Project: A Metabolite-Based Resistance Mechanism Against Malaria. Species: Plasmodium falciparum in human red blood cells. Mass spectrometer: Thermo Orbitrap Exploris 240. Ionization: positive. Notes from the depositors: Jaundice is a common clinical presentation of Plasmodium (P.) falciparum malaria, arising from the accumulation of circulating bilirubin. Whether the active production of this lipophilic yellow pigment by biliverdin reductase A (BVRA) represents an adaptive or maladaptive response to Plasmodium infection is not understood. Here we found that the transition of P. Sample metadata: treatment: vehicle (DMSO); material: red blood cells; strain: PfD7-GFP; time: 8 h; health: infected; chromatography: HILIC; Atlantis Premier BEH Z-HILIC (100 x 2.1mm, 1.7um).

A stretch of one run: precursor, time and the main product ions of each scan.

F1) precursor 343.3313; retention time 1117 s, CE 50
50.1822 92
139.4072 100
289.8800 94

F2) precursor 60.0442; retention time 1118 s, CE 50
42.0338 1
43.0178 35
60.0443 100

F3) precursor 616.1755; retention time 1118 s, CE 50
116.0072 15
497.1423 58
498.1507 84
557.1628 65
616.1786 100

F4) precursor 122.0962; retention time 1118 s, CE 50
55.9629 9
122.0966 100

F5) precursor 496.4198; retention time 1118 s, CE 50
60.5447 83
95.1374 96
138.5110 83
156.4011 88
258.4777 100

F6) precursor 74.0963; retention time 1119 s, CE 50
46.0650 10
74.0963 100

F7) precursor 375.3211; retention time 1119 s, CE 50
57.1664 92
60.8484 77
61.1124 88
64.7066 79
102.3643 90
103.0827 82
122.6558 100

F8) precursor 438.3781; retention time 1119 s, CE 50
89.0599 100
255.3182 42
324.9355 55
345.6820 53
433.9664 48

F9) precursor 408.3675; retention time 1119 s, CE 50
50.2534 86
79.8089 100
91.4398 73
178.3020 79
190.0616 79
312.4579 81

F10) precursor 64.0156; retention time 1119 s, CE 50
40.2018 79
40.3389 76
40.5523 72
41.0399 77
41.2308 100
42.3241 92
42.5838 77
42.7183 74
46.9961 83
48.4730 73
48.6014 74
49.5211 73
51.6362 72
52.9832 78
54.1660 83
54.6698 78
57.5840 72
58.3953 77

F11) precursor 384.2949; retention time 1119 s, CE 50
59.0490 100
70.9235 61
113.1208 68
223.7678 69

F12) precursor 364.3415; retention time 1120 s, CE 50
57.5853 99
200.9306 86
272.4311 100

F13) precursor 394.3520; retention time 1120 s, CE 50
62.2939 73
65.7907 87
84.6815 78
89.0596 71
94.9684 78
94.9766 100
111.2077 82
155.3636 73
180.5379 67
288.5613 81

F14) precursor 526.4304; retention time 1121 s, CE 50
89.0596 100
162.0507 66
396.3580 62
473.5317 69

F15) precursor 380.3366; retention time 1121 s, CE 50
78.1084 97
163.8625 91
192.8409 100
328.2486 97

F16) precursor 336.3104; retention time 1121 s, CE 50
64.4685 100
68.6230 97
230.4094 95

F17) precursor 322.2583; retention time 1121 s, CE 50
53.7412 98
118.7593 86
120.2044 85
264.0049 92
284.5803 100
296.0576 89

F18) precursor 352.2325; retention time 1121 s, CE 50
63.5016 96
93.9788 88
95.0155 100
178.4654 96
251.9138 99

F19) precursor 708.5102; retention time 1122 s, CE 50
183.9448 7
251.0463 10
307.8099 7
327.0780 90
338.3524 7
383.1396 60
439.2019 58
495.2651 100
551.3297 76
568.9080 7
596.4178 7
607.3890 37
663.4551 12
664.6746 9

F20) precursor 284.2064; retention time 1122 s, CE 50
95.4282 95
98.1001 100
106.5345 97
154.8862 81

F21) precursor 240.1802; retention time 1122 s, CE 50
56.3136 99
59.8873 88
85.7652 90
95.0454 100
112.5957 90
131.2269 93
206.2866 93

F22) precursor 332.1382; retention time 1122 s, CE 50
58.0650 40
91.0541 100
240.2685 25

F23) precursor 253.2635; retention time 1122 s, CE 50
55.9069 22
59.0214 21
76.0876 22
112.8542 18
253.2632 100

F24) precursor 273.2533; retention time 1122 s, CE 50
63.9766 36
167.0733 95
175.8156 40
180.0808 100

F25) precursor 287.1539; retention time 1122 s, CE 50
55.0385 25
97.0049 50
139.8929 19
177.0672 100
180.0808 94

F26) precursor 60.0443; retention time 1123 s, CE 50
42.0338 1
43.0178 32
60.0443 100

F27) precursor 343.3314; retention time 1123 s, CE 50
72.1438 94
94.1456 94
94.1574 81
109.7714 79
242.5018 81
252.6459 100
280.7590 83

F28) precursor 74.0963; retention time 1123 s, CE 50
46.0651 11
74.0964 100

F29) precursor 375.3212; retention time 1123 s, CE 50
75.5138 86
80.2236 84
81.2789 90
101.2053 80
110.8352 81
143.6690 85
180.8528 82
185.7020 82
232.3013 91
235.2442 77
262.1866 87
275.5374 100
304.5198 94

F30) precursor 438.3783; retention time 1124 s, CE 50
60.9295 53
89.0597 100
280.1898 56
294.7467 50
314.1650 58
425.8340 55
